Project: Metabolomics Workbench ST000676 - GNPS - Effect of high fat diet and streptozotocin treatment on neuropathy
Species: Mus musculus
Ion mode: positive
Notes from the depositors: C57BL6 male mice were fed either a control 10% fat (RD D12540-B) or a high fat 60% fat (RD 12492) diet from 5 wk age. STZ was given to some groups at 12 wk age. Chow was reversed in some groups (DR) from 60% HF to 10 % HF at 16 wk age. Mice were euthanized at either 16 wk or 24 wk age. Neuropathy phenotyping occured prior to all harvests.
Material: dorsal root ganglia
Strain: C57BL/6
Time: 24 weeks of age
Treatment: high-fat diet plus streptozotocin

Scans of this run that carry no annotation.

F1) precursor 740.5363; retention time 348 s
551.5001, 100; 599.4938, 65; 723.5104, 11; 625.5098, 6; 597.4808, 4; 598.4997, 3
598.4824, 3; 625.5327, 3; 312.2620, 3

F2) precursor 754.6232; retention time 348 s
736.6008, 100; 625.5156, 96; 754.6201, 59; 574.5569, 47; 184.0737, 43; 262.2564, 27
339.2945, 11; 556.5565, 10; 737.4890, 8; 556.5327, 8; 280.2598, 8; 737.5239, 7
299.3532, 4; 613.5186, 3; 592.5970, 3; 558.5635, 3; 433.2674, 3; 280.2711, 3
143.1520, 2; 592.5483, 2; 298.3511, 2

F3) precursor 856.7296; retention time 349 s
856.7350, 100; 298.3479, 91; 184.0721, 45; 579.5312, 30; 839.5366, 14; 759.6163, 13
578.5303, 9; 756.5447, 9; 577.5204, 7; 578.5077, 6; 313.2798, 5; 603.5259, 4
671.5124, 3; 798.6015, 3; 756.5781, 3; 724.6038, 2; 562.5275, 2; 185.0724, 2

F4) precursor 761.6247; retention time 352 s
703.5729, 100; 184.0736, 21; 576.5074, 3

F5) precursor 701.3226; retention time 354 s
575.5029, 100; 184.0746, 73; 299.3613, 9; 539.5240, 7; 603.5522, 6; 300.2782, 4
666.4234, 4; 521.5164, 2; 282.2856, 2; 265.2673, 2

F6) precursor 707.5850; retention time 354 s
184.0736, 100; 185.0766, 35; 705.2826, 7; 125.0005, 5

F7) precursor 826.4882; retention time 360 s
627.5328, 100; 641.5480, 30; 739.4581, 18; 341.3069, 8; 808.6656, 7; 457.2013, 7
223.9718, 6; 603.5294, 4; 646.5972, 3; 184.0738, 3; 685.5212, 3; 768.5495, 2
654.5541, 2

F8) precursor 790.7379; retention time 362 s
732.5518, 100; 605.5400, 84; 604.5375, 18; 184.0730, 15; 603.5323, 12; 649.5137, 7
369.3506, 7; 404.3898, 2

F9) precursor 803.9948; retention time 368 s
618.5551, 100; 604.5403, 36; 413.2665, 23; 184.0739, 20; 619.5621, 18; 745.5174, 18
621.4727, 16; 603.5307, 12; 782.5650, 11; 605.5732, 10; 413.2842, 8; 745.4694, 8
783.5931, 8; 641.6390, 7; 617.5470, 7; 619.5380, 7; 786.6066, 6; 412.4138, 6
623.6352, 6; 618.5067, 6; 413.2493, 3; 185.0712, 3; 621.5010, 3

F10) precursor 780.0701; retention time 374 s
759.5703, 100; 721.4731, 71; 758.5618, 64; 597.4807, 58; 760.5728, 43; 184.0716, 40
575.4932, 8; 755.5576, 7; 185.0765, 6; 575.5139, 6; 721.5798, 5; 146.9789, 5
592.5544, 4; 721.5566, 3

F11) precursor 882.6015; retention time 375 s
605.5478, 100; 882.5974, 97; 865.5812, 15; 184.0730, 10; 782.5726, 5

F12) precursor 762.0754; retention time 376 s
184.0731, 100; 185.0763, 30; 186.0782, 27; 577.5175, 22; 564.5396, 7; 187.0816, 4
125.0004, 4; 582.5574, 3; 313.2700, 3; 314.2782, 2; 86.0973, 2; 563.5306, 2

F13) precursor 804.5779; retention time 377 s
745.4727, 100; 621.4805, 98; 619.5626, 10; 184.0732, 9; 599.5002, 9; 146.9819, 4
801.9734, 4

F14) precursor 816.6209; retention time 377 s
758.5688, 100; 816.6130, 24; 184.0732, 13; 631.5542, 9

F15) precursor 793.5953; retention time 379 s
608.5589, 100; 606.5527, 38; 607.5551, 30; 652.5275, 17; 605.5513, 4; 650.5174, 3
651.5214, 3

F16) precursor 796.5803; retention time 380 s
796.5782, 100; 184.0740, 11; 653.5474, 11; 361.2735, 4; 655.5624, 1; 779.5476, 1
737.4523, 1; 605.5602, 1; 611.5446, 1; 338.3051, 1; 609.5575, 1; 579.5417, 1
607.5698, 1; 339.2921, 1; 655.5328, 1

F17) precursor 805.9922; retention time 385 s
747.5768, 100; 184.0726, 97; 606.5552, 33; 605.5529, 16; 623.4839, 4; 747.4838, 4
185.0783, 4; 748.6024, 3; 804.0246, 3; 748.5637, 3; 746.5320, 3; 125.0020, 2
718.5768, 2; 746.5623, 2; 601.5064, 2; 649.5244, 2

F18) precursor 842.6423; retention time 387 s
784.5831, 100; 657.5702, 16; 184.0729, 12; 701.5397, 6; 656.5671, 3; 655.5680, 2

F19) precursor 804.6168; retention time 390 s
605.5504, 100; 746.5656, 66; 184.0725, 12; 619.5623, 5; 745.4760, 3; 761.4409, 2

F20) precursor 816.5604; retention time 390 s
816.5659, 100; 675.5340, 74; 631.5652, 64; 758.5661, 6; 184.0731, 6

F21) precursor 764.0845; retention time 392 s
579.5311, 100; 623.5042, 86; 424.4320, 12; 340.3923, 11; 721.4741, 10; 424.4566, 9
184.0720, 8; 578.5222, 8; 728.5859, 6; 746.6188, 3; 728.6420, 3; 164.0068, 2
623.4466, 2

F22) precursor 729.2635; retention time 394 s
549.5369, 100; 567.5552, 76; 548.5379, 75; 265.2705, 55; 264.2687, 42; 184.0726, 34
550.5342, 24; 551.5555, 22; 266.2737, 21; 547.5302, 18; 339.2828, 15; 536.5291, 13
253.2753, 12; 565.5292, 12; 537.5341, 11; 547.5086, 9; 267.2721, 9; 282.2774, 8
546.5231, 8; 566.5446, 8; 566.5699, 7; 534.5054, 7; 566.5231, 6; 301.2865, 5
313.2875, 5; 283.2700, 5; 254.2796, 4; 254.2635, 4; 547.5567, 4; 283.2886, 3
588.5077, 3; 567.5004, 3; 537.5575, 3; 447.3462, 3

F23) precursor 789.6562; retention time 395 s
604.5355, 100; 605.5443, 40; 731.6059, 13; 603.5331, 10; 184.0728, 4

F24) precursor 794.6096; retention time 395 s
736.5732, 100; 653.5394, 47; 184.0733, 37; 735.5709, 15; 609.5619, 10; 185.0762, 8
607.5537, 7; 652.5367, 6; 608.5591, 4; 651.5312, 3; 186.0764, 3; 756.5516, 3

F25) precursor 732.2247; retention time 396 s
184.0731, 100; 185.0755, 10; 591.5250, 5; 714.5986, 3; 125.0004, 2; 590.5206, 2

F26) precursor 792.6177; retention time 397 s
607.5560, 100; 651.5339, 60; 734.5700, 58; 184.0732, 51; 606.5546, 22; 605.5482, 14
365.3039, 3; 526.3303, 2

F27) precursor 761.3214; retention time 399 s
184.0728, 100; 185.0754, 28; 759.1569, 11; 125.0005, 9; 86.0984, 4; 184.9624, 4
497.3412, 3; 496.3385, 3

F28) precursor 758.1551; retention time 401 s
184.0731, 100; 185.0756, 7; 740.6141, 3

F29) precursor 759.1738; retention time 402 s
184.0739, 100; 185.0775, 16; 605.5437, 9; 756.5668, 5; 186.0785, 4; 605.5894, 2
756.5490, 2; 734.5942, 2; 124.9995, 2; 600.5058, 2; 757.5502, 2

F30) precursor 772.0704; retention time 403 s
760.5821, 100; 761.5871, 81; 753.6061, 60; 184.0726, 45; 575.5059, 35; 573.5425, 25
591.5547, 23; 313.2738, 22; 772.0709, 21; 754.6105, 20; 337.2743, 19; 593.5170, 13
600.5091, 11; 723.4914, 11; 724.4925, 10; 262.2525, 10; 263.2537, 8; 599.4960, 7
339.2963, 7; 504.3404, 4; 577.5170, 4; 592.5657, 4; 185.0762, 4; 629.5358, 4
574.5386, 3; 572.5400, 3; 590.5507, 3; 561.5309, 3; 723.5143, 2; 578.5308, 2
762.5829, 2

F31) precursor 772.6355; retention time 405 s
754.6069, 100; 575.5027, 88; 313.2730, 56; 337.2745, 43; 184.0734, 42; 593.5140, 27
592.5569, 25; 574.5468, 21; 729.4807, 20; 339.2892, 11; 631.5181, 10; 263.2513, 10
761.5873, 9; 591.5522, 8; 262.2539, 7; 573.5444, 7; 760.5792, 6; 762.5892, 4
610.5759, 4; 572.5404, 4; 311.2586, 4; 590.5524, 4; 185.0766, 4; 562.5454, 3
264.2597, 3; 755.5596, 3; 576.5640, 2; 609.5521, 2

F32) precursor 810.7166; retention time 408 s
184.0732, 100; 792.6696, 59; 630.6163, 26; 264.2686, 14; 612.6034, 8; 808.0099, 5
124.9998, 3; 648.6263, 3

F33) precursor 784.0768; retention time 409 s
184.0721, 100; 600.4958, 21; 724.4858, 19; 766.6544, 15; 726.5372, 10; 578.5115, 8
725.4911, 7; 766.6066, 6; 601.5192, 6; 724.5130, 4; 125.0008, 4; 782.0603, 4
146.9807, 4; 782.1059, 3; 264.2722, 2; 185.0746, 2

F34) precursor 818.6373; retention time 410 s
760.5819, 100; 184.0725, 13; 677.5467, 12; 633.5742, 4

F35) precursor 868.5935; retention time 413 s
810.5994, 100; 683.5953, 41; 184.0735, 9; 727.5682, 4

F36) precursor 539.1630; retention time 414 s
539.1656, 100; 521.5123, 48; 506.1018, 33; 283.0504, 26; 264.2710, 24; 282.0523, 21
522.1277, 20; 284.0484, 19; 265.2699, 16; 281.0504, 12; 418.0309, 9; 418.0483, 9
520.5256, 8; 344.0226, 7; 329.9644, 7; 328.9613, 6; 343.0079, 6; 252.2716, 6
502.4875, 6; 221.0819, 5; 147.0663, 5; 522.1600, 5; 503.5175, 5; 416.0223, 4
282.2769, 4; 506.1431, 4; 148.0683, 4; 149.0659, 3; 417.0255, 3; 265.0317, 3
236.2388, 2; 327.9734, 2; 224.0752, 2; 342.0338, 2; 253.2703, 2; 344.0081, 2

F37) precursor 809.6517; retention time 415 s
809.6477, 100; 184.0741, 29; 750.5112, 2; 791.6411, 2; 626.5158, 1; 807.0625, 1
125.0013, 1

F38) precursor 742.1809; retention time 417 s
601.5186, 100; 627.5338, 61; 724.6099, 44; 683.4907, 20; 562.5536, 17; 603.5325, 13
725.5324, 11; 580.5582, 10; 278.2889, 7; 707.5299, 6; 341.3090, 6; 421.2804, 6
264.2764, 5; 252.2713, 5; 725.5015, 4; 580.5825, 4; 573.5449, 4; 561.5292, 4
278.2769, 3; 544.5452, 3; 537.5229, 3; 287.2292, 3; 363.2800, 2; 361.2698, 2
600.4937, 2

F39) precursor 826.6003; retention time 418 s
826.6115, 100; 627.5338, 22; 768.5523, 18; 808.6717, 11; 646.6125, 6; 184.0717, 5
641.5837, 4; 664.6284, 2; 264.2662, 2; 185.0752, 1; 766.6177, 1; 628.6096, 1
628.5844, 1; 603.5293, 1; 641.5479, 1; 766.5265, 1; 739.5521, 1; 341.3087, 1
265.2707, 1; 604.5246, 1; 685.5648, 1

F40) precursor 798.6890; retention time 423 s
184.0728, 100; 780.6622, 79; 618.6097, 42; 185.0769, 18; 636.5930, 17; 264.2670, 13
739.5123, 12; 657.5779, 9; 600.6024, 8; 657.5544, 7; 615.5216, 6; 186.0776, 4
796.0995, 4; 657.5279, 3; 655.5569, 3; 600.5678, 3
